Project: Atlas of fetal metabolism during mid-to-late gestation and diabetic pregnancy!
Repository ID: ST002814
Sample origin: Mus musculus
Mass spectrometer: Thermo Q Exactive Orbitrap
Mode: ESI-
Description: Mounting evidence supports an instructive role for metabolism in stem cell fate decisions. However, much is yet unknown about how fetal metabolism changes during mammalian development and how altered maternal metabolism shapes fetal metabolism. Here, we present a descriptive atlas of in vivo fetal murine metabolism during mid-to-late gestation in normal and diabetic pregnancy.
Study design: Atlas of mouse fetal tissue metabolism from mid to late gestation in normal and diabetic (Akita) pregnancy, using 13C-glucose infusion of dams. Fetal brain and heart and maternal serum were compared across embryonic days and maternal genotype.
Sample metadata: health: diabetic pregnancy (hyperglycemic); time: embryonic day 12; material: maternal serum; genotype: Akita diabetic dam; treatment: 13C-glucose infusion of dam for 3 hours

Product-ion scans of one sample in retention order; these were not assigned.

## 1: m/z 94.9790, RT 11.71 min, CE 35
strong (>30%): 76.9684 94.9790

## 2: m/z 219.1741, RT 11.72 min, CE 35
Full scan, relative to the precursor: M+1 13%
strong (>30%): 219.1741
weak (<5%): 78.9575 96.9584

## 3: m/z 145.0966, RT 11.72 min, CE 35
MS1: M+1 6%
strong (>30%): 145.0966
medium (5-30%): 56.9943
weak (<5%): 60.9915 83.0485 83.1067 100.9840 101.0590 102.0543

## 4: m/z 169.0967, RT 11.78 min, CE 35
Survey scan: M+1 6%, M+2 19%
strong (>30%): 169.0972
medium (5-30%): 71.0125 83.0717 87.0075 125.0959 142.1222 153.0903

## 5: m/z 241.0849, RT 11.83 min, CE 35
strong (>30%): 145.0966
weak (<5%): 62.9012 67.0815 225.0251

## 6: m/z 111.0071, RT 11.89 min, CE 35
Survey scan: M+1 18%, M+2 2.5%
strong (>30%): 67.0174 111.0070
medium (5-30%): 64.8919 83.0124 96.9534

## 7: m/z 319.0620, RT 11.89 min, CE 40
strong (>30%): 145.0966
medium (5-30%): 154.9458 172.9562

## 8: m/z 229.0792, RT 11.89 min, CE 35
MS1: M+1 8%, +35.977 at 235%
strong (>30%): 145.0966 181.0578
medium (5-30%): 185.0893 199.0680 225.0488
weak (<5%): 87.0071 141.0655 143.0806 163.0475 165.0631 188.9376 229.0793

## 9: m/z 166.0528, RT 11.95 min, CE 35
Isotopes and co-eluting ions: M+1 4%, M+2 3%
strong (>30%): 79.9557 166.0527
medium (5-30%): 68.9942
weak (<5%): 60.9915 79.9762 80.9635 122.0312 122.9658 140.9767

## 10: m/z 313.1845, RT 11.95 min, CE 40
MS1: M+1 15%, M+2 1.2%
strong (>30%): 145.0966

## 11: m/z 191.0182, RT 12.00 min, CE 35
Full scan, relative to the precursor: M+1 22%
strong (>30%): 87.0072 111.0071
medium (5-30%): 85.0279 112.0105 129.0176 191.0184
weak (<5%): 57.0330 86.0313 88.0105

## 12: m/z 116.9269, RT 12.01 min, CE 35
strong (>30%): 116.9269
medium (5-30%): 60.9916 99.9242
weak (<5%): 72.9682 73.0279 100.9239 106.0571

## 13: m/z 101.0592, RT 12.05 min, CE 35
strong (>30%): 56.9943 60.9916 101.0591
weak (<5%): 71.0122 99.0412

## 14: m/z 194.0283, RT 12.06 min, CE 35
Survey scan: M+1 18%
strong (>30%): 96.9679 113.0138 114.0172 176.8938
medium (5-30%): 87.0346 88.0105 88.0381 89.0139 90.0174 96.9586 112.0107 116.9272 176.9272 194.0292

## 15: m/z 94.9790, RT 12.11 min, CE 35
strong (>30%): 76.9684 94.9790

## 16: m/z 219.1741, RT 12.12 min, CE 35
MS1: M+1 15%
strong (>30%): 219.1742
weak (<5%): 219.0899 219.1305 219.2479 219.2713

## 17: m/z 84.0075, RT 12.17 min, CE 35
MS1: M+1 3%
strong (>30%): 57.5712 59.8888

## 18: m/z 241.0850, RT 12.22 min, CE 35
strong (>30%): 145.0966
weak (<5%): 63.0063 81.9712 225.0266

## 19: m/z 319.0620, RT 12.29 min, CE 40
strong (>30%): 145.0966
medium (5-30%): 131.0809 154.9457 172.9564
weak (<5%): 173.1023

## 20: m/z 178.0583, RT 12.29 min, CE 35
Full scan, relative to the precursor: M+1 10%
strong (>30%): 52.0249 94.9915 108.9890 140.9518 156.9193

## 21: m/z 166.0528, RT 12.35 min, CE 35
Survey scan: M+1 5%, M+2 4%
strong (>30%): 79.9557 166.0527
medium (5-30%): 68.9942
weak (<5%): 60.9915 79.9343 80.9636 122.0313 122.9660 140.9764

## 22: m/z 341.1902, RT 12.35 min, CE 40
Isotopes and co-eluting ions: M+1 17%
strong (>30%): 131.0809 145.0967
medium (5-30%): 156.0762 173.1028
weak (<5%): 178.0585

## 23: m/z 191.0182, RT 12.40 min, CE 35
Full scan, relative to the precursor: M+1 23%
strong (>30%): 87.0072 111.0071
medium (5-30%): 85.0279 112.0105 129.0177 191.0181
weak (<5%): 57.0330 86.0312 88.0104 173.0075

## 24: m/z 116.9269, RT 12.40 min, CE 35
strong (>30%): 116.9269
medium (5-30%): 60.9916 73.0278 99.9241
weak (<5%): 59.0121 72.9647 72.9679 99.0066 100.9246

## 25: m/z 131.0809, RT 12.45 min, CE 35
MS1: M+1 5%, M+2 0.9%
strong (>30%): 131.0809
weak (<5%): 59.0122 72.0079 85.0642 87.0436 88.0390

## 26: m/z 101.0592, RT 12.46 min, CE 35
strong (>30%): 56.9943 60.9916 101.0592
weak (<5%): 71.0122 73.0279 99.0411

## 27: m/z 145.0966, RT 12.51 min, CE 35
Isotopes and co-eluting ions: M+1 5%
strong (>30%): 145.0965
weak (<5%): 56.9943 60.9915 83.0485 99.0909 101.0589

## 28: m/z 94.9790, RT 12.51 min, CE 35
strong (>30%): 76.9684 94.9790

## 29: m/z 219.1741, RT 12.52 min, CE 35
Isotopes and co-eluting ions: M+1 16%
strong (>30%): 219.1742
weak (<5%): 219.0952 219.1288 219.2091 219.2652

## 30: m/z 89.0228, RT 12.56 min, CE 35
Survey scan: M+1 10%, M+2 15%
strong (>30%): 89.0229
medium (5-30%): 73.0099
weak (<5%): 71.0123

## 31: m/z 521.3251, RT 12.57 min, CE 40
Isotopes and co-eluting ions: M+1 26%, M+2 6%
strong (>30%): 131.0809 173.1028
weak (<5%): 156.0772

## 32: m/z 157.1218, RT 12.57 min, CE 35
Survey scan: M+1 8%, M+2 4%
strong (>30%): 157.1219
weak (<5%): 53.9564 57.0161 65.9892 78.9572 85.0592 88.0668 113.0593

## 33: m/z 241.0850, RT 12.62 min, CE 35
strong (>30%): 145.0965
medium (5-30%): 64.8444 66.4394 81.6788 82.3305 98.1926 102.2446 219.4788

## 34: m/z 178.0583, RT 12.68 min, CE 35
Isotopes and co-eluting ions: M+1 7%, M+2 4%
strong (>30%): 59.0125 59.9761 87.0071 88.9971 108.9324 138.9084 161.0441

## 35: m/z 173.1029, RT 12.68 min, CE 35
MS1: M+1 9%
strong (>30%): 131.0809
medium (5-30%): 154.9458 173.1027
weak (<5%): 132.0847 156.0763

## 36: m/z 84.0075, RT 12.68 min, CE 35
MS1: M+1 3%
strong (>30%): 52.5116 56.0075 57.1671 59.0005

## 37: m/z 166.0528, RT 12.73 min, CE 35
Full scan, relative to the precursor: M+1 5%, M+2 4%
strong (>30%): 79.9557 166.0527
medium (5-30%): 68.9942
weak (<5%): 60.9915 80.9636 122.0313 122.9658 140.9764

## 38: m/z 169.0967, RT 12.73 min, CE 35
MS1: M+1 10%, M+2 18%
strong (>30%): 169.0967
medium (5-30%): 58.9465 125.0953 142.1221 152.1068

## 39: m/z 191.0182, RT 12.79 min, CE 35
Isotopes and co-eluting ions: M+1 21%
strong (>30%): 85.0279 87.0071 111.0071
medium (5-30%): 112.0105 129.0176 191.0180
weak (<5%): 57.0331 86.0312 88.0104

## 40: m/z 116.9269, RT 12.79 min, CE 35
strong (>30%): 116.9269
medium (5-30%): 60.9916 72.9681 73.0279 99.9241
weak (<5%): 59.0121 99.0070

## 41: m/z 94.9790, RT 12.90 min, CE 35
strong (>30%): 76.9684 94.9789

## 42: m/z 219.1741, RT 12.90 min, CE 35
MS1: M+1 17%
strong (>30%): 219.1742
weak (<5%): 219.0896 219.1311 219.2199 219.2698

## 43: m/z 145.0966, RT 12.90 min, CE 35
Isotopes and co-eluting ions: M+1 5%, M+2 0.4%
strong (>30%): 145.0966
medium (5-30%): 56.9943
weak (<5%): 60.9914 83.0486 100.9838 101.0592 102.0538 116.8937

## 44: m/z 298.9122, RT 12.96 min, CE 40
strong (>30%): 214.9126 280.9020
medium (5-30%): 232.9236 298.9133
weak (<5%): 62.8974 86.1104

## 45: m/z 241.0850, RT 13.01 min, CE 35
strong (>30%): 145.0966
medium (5-30%): 60.0761 73.9953 214.9103 225.0255

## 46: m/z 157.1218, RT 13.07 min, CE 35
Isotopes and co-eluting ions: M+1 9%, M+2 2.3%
strong (>30%): 157.1218
weak (<5%): 78.9576 111.0720 113.0591 114.0912 134.9710

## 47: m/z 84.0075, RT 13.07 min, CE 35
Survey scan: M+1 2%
strong (>30%): 69.3593 77.9073 79.2283

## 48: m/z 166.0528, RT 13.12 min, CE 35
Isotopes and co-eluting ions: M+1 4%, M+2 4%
strong (>30%): 79.9558 166.0527
medium (5-30%): 68.9942 122.9660
weak (<5%): 56.9942 60.9916 80.9635 122.0312 140.9766

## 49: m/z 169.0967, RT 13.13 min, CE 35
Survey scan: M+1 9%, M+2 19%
strong (>30%): 169.0971
medium (5-30%): 59.0488 125.0955 137.8997 142.1223

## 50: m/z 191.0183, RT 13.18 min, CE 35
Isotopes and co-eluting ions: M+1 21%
strong (>30%): 85.0279 87.0071 111.0071
medium (5-30%): 112.0104 129.0175 191.0179
weak (<5%): 57.0331 86.0312 88.0105

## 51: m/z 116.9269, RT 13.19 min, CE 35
strong (>30%): 116.9269
medium (5-30%): 60.9916 72.9681 73.0279 99.9241
weak (<5%): 59.0123 82.1089 99.0072

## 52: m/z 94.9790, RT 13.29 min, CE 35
strong (>30%): 76.9684 94.9789

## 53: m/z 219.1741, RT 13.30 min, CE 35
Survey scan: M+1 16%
strong (>30%): 219.1742
weak (<5%): 219.0836 219.1304 219.2081 219.2534

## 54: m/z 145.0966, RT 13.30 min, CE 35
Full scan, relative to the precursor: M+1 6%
strong (>30%): 145.0966
medium (5-30%): 56.9943
weak (<5%): 51.0145 60.9915 71.0484 100.9839 101.0589

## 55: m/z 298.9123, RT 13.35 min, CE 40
strong (>30%): 214.9128 280.9018
medium (5-30%): 232.9227 298.9130
weak (<5%): 76.0483 147.1171 208.9428 215.9122

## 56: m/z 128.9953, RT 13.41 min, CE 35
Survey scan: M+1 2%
strong (>30%): 58.9923 68.9942 128.9952
medium (5-30%): 85.0278
weak (<5%): 98.9003

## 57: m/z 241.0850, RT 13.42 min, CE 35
strong (>30%): 145.0965
medium (5-30%): 84.0063 214.9093 223.9534 225.0238

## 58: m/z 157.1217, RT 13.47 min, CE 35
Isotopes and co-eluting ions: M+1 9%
strong (>30%): 157.1218
medium (5-30%): 113.0592 134.9712
weak (<5%): 74.0230 78.9575 97.0639 101.0400 116.0211

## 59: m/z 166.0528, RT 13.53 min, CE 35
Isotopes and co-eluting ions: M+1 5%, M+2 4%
strong (>30%): 79.9557 166.0527
medium (5-30%): 68.9941 122.9658
weak (<5%): 60.9915 80.9636 140.9766

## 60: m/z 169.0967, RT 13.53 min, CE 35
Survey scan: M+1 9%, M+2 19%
strong (>30%): 169.0966
medium (5-30%): 125.0950 142.1223 153.0902 156.8883

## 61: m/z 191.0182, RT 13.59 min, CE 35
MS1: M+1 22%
strong (>30%): 85.0279 87.0071 111.0071
medium (5-30%): 112.0105 129.0175 191.0182
weak (<5%): 57.0331 86.0311 88.0106

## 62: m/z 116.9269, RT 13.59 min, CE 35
strong (>30%): 116.9269
medium (5-30%): 60.9916 72.9682 73.0279 99.9242
weak (<5%): 59.0122 82.1010

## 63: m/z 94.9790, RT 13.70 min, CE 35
strong (>30%): 76.9684 94.9790

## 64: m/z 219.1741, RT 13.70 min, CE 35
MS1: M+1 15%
strong (>30%): 219.1741
weak (<5%): 78.9573

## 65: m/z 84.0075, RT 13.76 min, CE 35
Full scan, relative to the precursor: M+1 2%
strong (>30%): 54.1895 57.3261 57.3982

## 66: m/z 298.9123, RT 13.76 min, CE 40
strong (>30%): 214.9122 280.9019
medium (5-30%): 78.9573 232.9228 298.9142
weak (<5%): 70.0401 95.9272 114.0836

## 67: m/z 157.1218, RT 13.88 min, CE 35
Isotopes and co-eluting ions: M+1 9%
strong (>30%): 157.1218
medium (5-30%): 113.0590 134.9713
weak (<5%): 57.8915 64.9984 66.9660 78.9573 79.9035 90.9535

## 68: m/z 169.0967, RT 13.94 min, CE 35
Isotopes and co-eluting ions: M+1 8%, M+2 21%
strong (>30%): 169.0975
medium (5-30%): 61.9408 125.0962 142.1223

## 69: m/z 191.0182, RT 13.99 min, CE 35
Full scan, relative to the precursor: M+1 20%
strong (>30%): 85.0279 87.0072 111.0072
medium (5-30%): 112.0106 129.0176 191.0181
weak (<5%): 57.0331 86.0312 88.0106

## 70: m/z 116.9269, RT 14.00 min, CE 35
strong (>30%): 60.9916 116.9269
medium (5-30%): 72.9682 73.0279 99.9241
weak (<5%): 59.0122 71.0486 103.0295

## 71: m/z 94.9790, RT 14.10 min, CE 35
strong (>30%): 76.9684 94.9790

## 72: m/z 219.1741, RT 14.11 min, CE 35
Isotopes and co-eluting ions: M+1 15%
strong (>30%): 219.1742
weak (<5%): 78.9573

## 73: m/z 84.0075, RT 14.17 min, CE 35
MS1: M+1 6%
strong (>30%): 54.9904 71.5167

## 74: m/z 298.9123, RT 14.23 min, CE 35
strong (>30%): 280.9017
medium (5-30%): 78.9574 214.9117 232.9230 298.9124
weak (<5%): 246.8527

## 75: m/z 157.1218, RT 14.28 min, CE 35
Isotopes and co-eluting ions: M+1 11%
strong (>30%): 157.1218
medium (5-30%): 134.9714
weak (<5%): 78.9572 113.0590

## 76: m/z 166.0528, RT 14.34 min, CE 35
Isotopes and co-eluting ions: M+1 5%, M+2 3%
strong (>30%): 79.9557 166.0527
medium (5-30%): 68.9942 122.9659
weak (<5%): 60.9916 80.9636 122.0313 140.9763

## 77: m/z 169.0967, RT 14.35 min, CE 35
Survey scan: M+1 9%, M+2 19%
strong (>30%): 169.0968
medium (5-30%): 70.9406 75.8748 125.0957 141.9834 142.1221 152.1066

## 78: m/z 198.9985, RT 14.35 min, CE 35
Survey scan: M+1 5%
strong (>30%): 128.9951
medium (5-30%): 58.9923 68.9941 146.9860 154.9577
weak (<5%): 78.9574 130.9909 180.9416 180.9550

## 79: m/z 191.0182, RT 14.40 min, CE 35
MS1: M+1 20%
strong (>30%): 85.0279 87.0072 111.0072
medium (5-30%): 112.0105 129.0177 191.0180
weak (<5%): 57.0331 86.0313 88.0105

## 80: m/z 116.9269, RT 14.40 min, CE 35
strong (>30%): 60.9916 116.9269
medium (5-30%): 72.9682 73.0279 99.9242
weak (<5%): 55.0417 99.0068

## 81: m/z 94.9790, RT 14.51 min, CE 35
strong (>30%): 76.9684 94.9789

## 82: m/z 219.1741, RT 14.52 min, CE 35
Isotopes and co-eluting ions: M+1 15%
strong (>30%): 219.1741
weak (<5%): 78.9575

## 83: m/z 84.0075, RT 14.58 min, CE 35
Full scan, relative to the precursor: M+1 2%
strong (>30%): 50.5453 59.9259 67.7866 81.4223

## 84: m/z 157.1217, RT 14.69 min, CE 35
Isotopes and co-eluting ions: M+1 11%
strong (>30%): 157.1218
medium (5-30%): 78.9573 134.9718
weak (<5%): 95.9829 113.0592 116.1537 116.9270

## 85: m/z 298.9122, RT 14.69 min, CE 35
strong (>30%): 280.9017
medium (5-30%): 214.9123 232.9236 298.9142
weak (<5%): 78.9575 279.7240 280.8694

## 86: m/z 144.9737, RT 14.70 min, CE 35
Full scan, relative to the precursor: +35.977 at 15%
strong (>30%): 56.9943
medium (5-30%): 60.9915 83.0485 100.9839 101.0590
weak (<5%): 80.9717 103.8847 118.1519

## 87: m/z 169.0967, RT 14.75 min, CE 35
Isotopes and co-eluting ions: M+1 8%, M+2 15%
strong (>30%): 169.0969
medium (5-30%): 74.1076 86.9535 125.0955 142.1222 161.2042 161.8527

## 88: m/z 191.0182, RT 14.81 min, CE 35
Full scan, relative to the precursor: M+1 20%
strong (>30%): 85.0279 87.0071 111.0071
medium (5-30%): 112.0104 129.0176 191.0184
weak (<5%): 57.0331 86.0312 88.0105

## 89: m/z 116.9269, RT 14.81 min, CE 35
strong (>30%): 60.9915 116.9269
medium (5-30%): 72.9681 73.0279 99.9240
weak (<5%): 53.0122 59.0123 84.0846 100.9246

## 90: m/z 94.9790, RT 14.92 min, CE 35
strong (>30%): 76.9684 94.9789

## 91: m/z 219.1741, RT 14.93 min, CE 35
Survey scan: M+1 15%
strong (>30%): 219.1741
weak (<5%): 219.0909 219.1386 219.2198 219.2477 219.2715
